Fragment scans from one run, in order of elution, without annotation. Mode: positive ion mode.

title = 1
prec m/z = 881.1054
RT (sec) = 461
Mass  I(rel)
120.079  100
129.101  79
136.074  18
159.090  17
173.127  28
183.147  18
187.070  22
187.143  20
205.097  18
215.141  20
216.095  35
231.099  17
243.136  20
259.108  21
277.118  25
299.135  16
317.144  20
573.874  17
630.418  16
716.439  23
716.946  28
824.014  21

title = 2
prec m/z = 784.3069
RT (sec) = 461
Mass  I(rel)
103.052  15
110.070  24
120.080  100
129.066  17
129.102  100
136.075  89
159.089  38
171.112  20
173.127  23
185.090  20
185.127  18
187.142  28
200.136  18
201.124  20
207.115  23
213.085  18
215.139  32
216.096  33
240.133  15
242.150  15
698.394  15
716.443  19

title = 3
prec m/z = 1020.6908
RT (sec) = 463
Mass  I(rel)
120.079  100
121.084  15
129.100  81
130.064  19
136.075  35
159.089  17
183.148  22
186.126  26
197.127  18
201.123  21
213.087  19
223.022  21
233.167  16
240.134  22
242.147  16
243.134  14
258.141  19
259.109  17
477.238  20
488.262  14
716.450  16
906.533  16

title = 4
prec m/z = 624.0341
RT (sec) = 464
Mass  I(rel)
393.969  4
415.973  2
475.990  2
477.988  4
540.004  12
558.015  4
622.029  100
624.034  2

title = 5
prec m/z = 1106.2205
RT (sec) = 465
Mass  I(rel)
110.070  43
120.080  100
129.101  66
130.107  33
136.076  74
138.053  57
159.089  61
168.066  49
187.102  35
197.136  43
204.086  83
216.097  33
229.118  44
249.120  34
256.133  35
274.087  32
301.150  34
366.138  79
399.204  33
543.231  33
616.182  36
735.416  32

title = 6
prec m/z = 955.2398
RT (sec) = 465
Mass  I(rel)
120.080  35
126.053  16
129.064  15
129.101  100
136.074  16
138.053  25
143.115  16
155.079  17
173.087  15
183.110  19
200.101  75
200.137  17
204.086  17
240.134  26
243.141  19
271.138  33
311.170  19
470.231  15
651.999  15
652.334  20
675.679  28
676.342  16

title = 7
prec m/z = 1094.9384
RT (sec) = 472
Mass  I(rel)
120.080  100
129.100  96
136.075  35
138.055  73
153.100  33
169.094  38
185.097  36
187.106  34
197.124  44
200.102  40
204.086  42
215.137  33
216.094  49
226.081  47
228.132  62
242.149  54
259.106  34
339.247  34
366.135  39
432.186  39
440.210  36
556.341  33

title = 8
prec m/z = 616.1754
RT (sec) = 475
Mass  I(rel)
104.050  1
129.104  1
169.122  1
202.128  1
233.150  2
235.112  1
498.150  3
502.471  1
509.240  1
528.118  1
543.143  3
544.150  1
547.269  2
555.168  2
556.163  3
557.022  1
557.162  37
558.014  1
558.165  27
559.165  4
614.179  7
616.176  100

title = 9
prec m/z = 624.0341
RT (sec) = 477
Mass  I(rel)
393.971  3
413.975  2
415.971  2
455.985  2
475.995  2
477.987  5
540.006  11
558.014  5
622.029  100
624.033  2

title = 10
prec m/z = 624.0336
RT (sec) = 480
Mass  I(rel)
393.970  4
413.976  2
415.972  3
455.985  4
475.993  3
477.989  6
540.005  13
558.014  6
622.029  100
624.034  3

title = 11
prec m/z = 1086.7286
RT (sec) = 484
Mass  I(rel)
120.081  100
129.100  84
136.073  47
159.089  29
184.073  22
197.127  21
198.091  23
216.097  33
228.128  22
259.106  30
277.117  22
286.130  22
354.177  27
364.147  28
716.948  25
772.979  23
823.508  38
824.008  30
889.027  25
997.573  26
1047.102  50
1048.106  29

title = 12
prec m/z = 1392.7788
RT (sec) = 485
Mass  I(rel)
110.073  15
120.079  23
126.055  15
127.039  16
129.103  8
136.077  14
138.053  100
144.063  10
145.048  11
168.065  39
173.056  15
186.075  22
204.086  67
205.092  14
216.096  10
263.087  19
284.115  8
366.138  14
1348.504  10
1348.816  8
1349.397  8
1392.776  12

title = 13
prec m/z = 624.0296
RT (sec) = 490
Mass  I(rel)
331.953  2
393.969  3
413.974  3
415.970  2
455.984  3
475.992  4
477.988  6
540.005  13
541.009  2
558.015  5
622.029  100
624.032  2

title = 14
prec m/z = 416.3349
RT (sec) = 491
Mass  I(rel)
97.097  8
107.090  19
109.102  8
119.084  18
137.032  8
144.100  20
145.048  25
153.130  14
162.110  13
163.948  8
184.073  10
190.954  8
204.120  15
221.853  9
227.155  10
240.109  9
298.881  9
319.195  9
335.086  9
339.251  15
398.121  10
416.334  100

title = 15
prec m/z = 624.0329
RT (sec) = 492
Mass  I(rel)
331.954  2
393.970  3
413.977  3
415.971  2
455.986  3
475.992  3
477.989  5
540.005  11
541.007  3
558.014  4
622.028  100
624.035  2

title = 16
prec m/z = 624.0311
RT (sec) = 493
Mass  I(rel)
393.969  3
455.988  3
475.993  3
477.988  5
540.006  12
558.014  4
622.029  100
624.031  3

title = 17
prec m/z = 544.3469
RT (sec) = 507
Mass  I(rel)
104.108  17
105.110  2
125.001  6
146.983  15
176.993  2
184.075  100
185.079  6
337.276  13
483.255  59
484.258  20
485.260  4
502.332  4
542.328  9

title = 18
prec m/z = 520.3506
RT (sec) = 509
Mass  I(rel)
104.108  29
125.001  12
166.064  4
184.077  100
185.078  9
258.113  3
337.278  3
502.336  5
520.348  17

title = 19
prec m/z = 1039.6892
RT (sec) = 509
Mass  I(rel)
104.108  12
184.075  22
502.337  4
520.348  100
521.350  25
522.353  4
1039.690  10

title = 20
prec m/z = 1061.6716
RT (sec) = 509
Mass  I(rel)
104.108  32
184.075  6
483.255  40
484.256  12
520.347  11
521.347  2
534.362  2
539.320  2
542.329  100
543.333  27
544.339  7
1061.669  14

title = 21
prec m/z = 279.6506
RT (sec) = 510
Mass  I(rel)
104.108  34
112.992  53
118.922  49
125.000  34
131.001  12
135.925  13
136.931  54
154.943  25
158.041  13
162.949  49
163.015  12
163.956  13
166.064  11
180.957  26
181.026  14
184.075  100
185.076  13
192.959  41
198.971  15
199.977  13
210.967  18
240.103  17

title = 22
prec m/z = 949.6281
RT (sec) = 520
Mass  I(rel)
104.107  9
184.073  21
478.330  5
496.340  100
497.342  28
498.344  4

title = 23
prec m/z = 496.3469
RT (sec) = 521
Mass  I(rel)
104.108  34
105.110  2
125.000  14
166.063  4
184.076  100
185.077  10
258.111  4
313.275  8
478.332  8
496.344  24

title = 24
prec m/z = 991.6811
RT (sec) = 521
Mass  I(rel)
104.107  10
184.074  21
478.331  5
496.344  100
497.346  22
498.348  3
991.680  10

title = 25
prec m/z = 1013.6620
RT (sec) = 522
Mass  I(rel)
104.107  31
184.074  8
459.251  38
460.253  10
461.253  2
496.342  25
497.348  5
510.357  3
511.361  2
518.325  100
519.328  26
520.337  14
521.345  4
1013.661  17

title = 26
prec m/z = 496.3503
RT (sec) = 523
Mass  I(rel)
104.109  31
125.001  12
166.064  4
184.077  100
185.079  10
258.113  4
313.278  7
478.336  6
496.348  21

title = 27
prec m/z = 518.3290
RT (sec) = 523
Mass  I(rel)
104.108  49
105.111  4
125.001  6
146.983  29
162.948  4
166.065  3
176.995  2
184.075  78
185.078  5
313.277  29
314.280  6
337.277  6
415.229  2
459.254  100
460.258  25
461.260  5
478.334  3
502.336  2
518.327  14

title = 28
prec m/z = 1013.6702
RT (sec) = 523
Mass  I(rel)
104.108  29
129.101  2
184.075  9
459.253  35
460.256  8
496.345  16
497.348  4
510.363  2
518.329  100
519.332  31
520.340  12
1013.671  16

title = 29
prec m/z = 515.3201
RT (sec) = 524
Mass  I(rel)
104.108  39
105.110  2
146.983  19
162.950  6
163.017  2
180.957  4
184.074  5
240.103  4
313.276  27
314.282  3
415.228  3
419.194  2
419.260  2
431.195  2
459.254  100
460.259  11
475.213  3
478.266  2
478.336  10
479.336  4
485.781  2
515.319  3

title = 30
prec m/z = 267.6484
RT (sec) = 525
Mass  I(rel)
84.104  14
98.984  64
104.106  37
112.990  20
135.921  14
135.969  14
136.067  16
136.929  47
138.927  14
154.941  14
157.893  17
162.948  43
163.015  14
170.913  15
172.953  21
174.150  15
180.959  33
184.075  100
198.967  24
203.892  21
210.970  19
213.939  18

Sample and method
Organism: Homo sapiens
Mass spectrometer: maXis
Preparation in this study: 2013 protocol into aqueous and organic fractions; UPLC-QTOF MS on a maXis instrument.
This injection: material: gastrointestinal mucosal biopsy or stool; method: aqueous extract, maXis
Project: Human dataset
